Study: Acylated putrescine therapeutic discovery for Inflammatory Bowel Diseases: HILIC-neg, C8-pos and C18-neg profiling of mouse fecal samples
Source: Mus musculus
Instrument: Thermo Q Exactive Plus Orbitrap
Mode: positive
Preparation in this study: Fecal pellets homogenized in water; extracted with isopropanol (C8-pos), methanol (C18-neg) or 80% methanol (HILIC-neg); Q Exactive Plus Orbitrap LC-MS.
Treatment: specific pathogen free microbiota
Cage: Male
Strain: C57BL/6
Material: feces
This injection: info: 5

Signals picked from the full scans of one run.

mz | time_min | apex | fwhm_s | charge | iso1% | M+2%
741.535 | 4.96 | 8.0e5 | 4 | - | - | -
416.318 | 4.96 | 5.4e5 | 5 | 1 | 33 | -
359.315 | 4.96 | 3.7e5 | 90 | - | - | -
403.305 | 4.96 | 4.8e5 | 5 | - | - | -
747.593 | 4.96 | 3.2e5 | 4 | - | - | -
462.244 | 4.96 | 2.7e5 | 4 | - | - | -
589.227 | 4.96 | 2.5e5 | 5 | - | - | -
265.252 | 4.96 | 1.2e6 | 3 | 1 | 15 | -
748.589 | 4.96 | 1.0e6 | 4 | - | - | -
688.483 | 4.96 | 7.6e5 | 5 | 1 | 45 | -
696.558 | 4.96 | 4.6e5 | 3 | - | - | -
469.293 | 4.96 | 4.3e5 | 3 | 1 | 43 | -
392.314 | 4.96 | 4.0e5 | 8 | - | - | -
717.547 | 4.96 | 3.2e5 | 3 | 1 | 54 | -
710.999 | 4.96 | 3.2e5 | 6 | 2 | 57 | -
455.315 | 4.96 | 2.5e5 | 5 | - | - | -
397.310 | 4.97 | 1.5e6 | 6 | - | - | -
439.236 | 4.97 | 1.3e6 | 4 | 1 | 26 | -
644.458 | 4.97 | 1.2e6 | 6 | 1 | 48 | -
445.253 | 4.97 | 1.1e6 | 4 | 1 | 22 | -
507.224 | 4.97 | 8.2e5 | 4 | - | - | -
453.253 | 4.97 | 8.0e5 | 4 | 1 | 26 | -
381.280 | 4.97 | 5.3e5 | 4 | 1 | 34 | -
623.448 | 4.97 | 5.0e5 | 5 | - | - | -
755.502 | 4.97 | 4.2e5 | 4 | - | - | -
521.240 | 4.97 | 4.0e5 | 4 | 1 | 36 | -
774.603 | 4.97 | 3.9e5 | 4 | - | - | -
575.212 | 4.97 | 3.9e5 | 3 | - | - | -
793.513 | 4.97 | 3.9e5 | 3 | 1 | 47 | -
465.001 | 4.97 | 2.7e5 | 4 | - | - | -
742.538 | 4.97 | 2.5e5 | 3 | - | - | -
775.600 | 4.97 | 1.6e6 | 4 | 1 | 47 | 12
666.471 | 4.98 | 1.1e6 | 6 | 2 | 75 | -
411.327 | 4.98 | 9.5e5 | 5 | - | - | -
749.592 | 4.98 | 5.8e5 | 4 | 1 | 23 | -
622.946 | 4.98 | 1.1e6 | 6 | - | - | -
740.996 | 4.98 | 5.6e5 | 6 | 2 | 89 | -
570.457 | 4.98 | 4.9e5 | 10 | - | - | -
396.311 | 4.98 | 4.3e5 | 4 | - | - | -
395.295 | 4.98 | 3.3e5 | 4 | - | - | -
556.907 | 4.98 | 3.2e5 | 5 | 2 | 59 | -
395.237 | 4.98 | 3.0e5 | 8 | - | - | -
379.284 | 4.99 | 6.9e5 | 3 | - | - | -
600.432 | 4.99 | 1.3e6 | 6 | 1 | 31 | -
400.378 | 4.99 | 1.1e6 | 4 | 1 | 26 | -
394.352 | 5.00 | 1.5e6 | 10 | 1 | 27 | -
482.405 | 5.00 | 1.5e6 | 12 | 1 | 29 | -
622.445 | 5.00 | 1.5e6 | 7 | - | - | -
401.266 | 5.00 | 1.2e6 | 4 | - | - | -
644.959 | 5.00 | 9.2e5 | 6 | 1 | 18 | -
526.431 | 5.00 | 7.9e5 | 11 | - | - | -
377.325 | 5.00 | 5.1e5 | 7 | - | - | -
556.406 | 5.00 | 4.6e5 | 7 | - | - | -
350.326 | 5.01 | 7.1e5 | 10 | - | - | -
333.300 | 5.01 | 3.9e5 | 12 | - | - | -
404.266 | 5.01 | 3.3e5 | 6 | - | - | -
527.435 | 5.01 | 3.0e5 | 11 | - | - | -
600.933 | 5.01 | 7.8e5 | 6 | - | - | -
394.277 | 5.01 | 5.4e5 | 4 | 1 | 30 | -
402.267 | 5.01 | 4.9e5 | 7 | - | - | -
614.484 | 5.01 | 2.9e5 | 10 | - | - | -
403.262 | 5.02 | 1.2e6 | 11 | - | - | -
578.419 | 5.02 | 6.7e5 | 7 | 2 | 63 | -
300.290 | 5.03 | 1.6e6 | 5 | 1 | 21 | -
322.271 | 5.03 | 2.9e5 | 4 | - | - | -
368.259 | 5.03 | 3.9e5 | 10 | 1 | 24 | -
371.101 | 5.04 | 3.2e5 | 7 | - | - | -
346.278 | 5.04 | 7.6e5 | 8 | 1 | 20 | 49
372.347 | 5.04 | 3.3e5 | 12 | - | - | -
481.312 | 5.04 | 2.9e5 | 5 | - | - | -
343.284 | 5.04 | 2.8e5 | 4 | 1 | 28 | -
459.344 | 5.05 | 9.0e5 | 5 | 1 | 26 | -
328.267 | 5.05 | 8.7e5 | 10 | - | - | -
437.362 | 5.05 | 7.4e5 | 5 | - | - | -
435.347 | 5.05 | 3.9e5 | 5 | 1 | 35 | -
385.378 | 5.05 | 3.3e5 | 5 | 1 | 22 | -
636.442 | 5.05 | 3.2e5 | 5 | - | - | -
614.429 | 5.05 | 3.8e5 | 6 | 2 | 77 | -
385.166 | 5.06 | 6.6e5 | 5 | - | - | -
317.179 | 5.06 | 1.6e6 | 4 | 1 | 21 | -
480.308 | 5.06 | 1.0e6 | 5 | - | - | -
617.385 | 5.06 | 8.1e5 | 3 | 1 | 32 | -
595.403 | 5.06 | 5.9e5 | 3 | 1 | 35 | -
266.172 | 5.06 | 5.6e5 | 6 | - | - | -
365.267 | 5.06 | 3.5e5 | 4 | - | - | -
309.240 | 5.06 | 3.3e5 | 4 | - | - | -
623.403 | 5.06 | 3.2e5 | 3 | 1 | 34 | -
325.272 | 5.06 | 3.2e5 | 4 | - | - | -
391.183 | 5.06 | 3.1e5 | 6 | - | - | -
317.188 | 5.06 | 2.9e5 | 2 | - | - | -
320.258 | 5.07 | 4.8e5 | 3 | 1 | 26 | -
601.419 | 5.07 | 3.6e5 | 2 | 1 | 47 | -
379.320 | 5.07 | 3.1e5 | 3 | 1 | 30 | -
399.182 | 5.07 | 2.7e5 | 5 | 1 | 39 | -
636.944 | 5.07 | 2.7e5 | 6 | - | - | -
511.520 | 5.07 | 1.2e6 | 4 | 1 | 34 | -
279.232 | 5.07 | 1.1e6 | 5 | 1 | 20 | -
469.346 | 5.08 | 1.5e6 | 5 | 1 | 31 | -
391.321 | 5.08 | 9.3e5 | 7 | 1 | 29 | -
287.306 | 5.08 | 4.7e5 | 6 | 1 | 22 | -
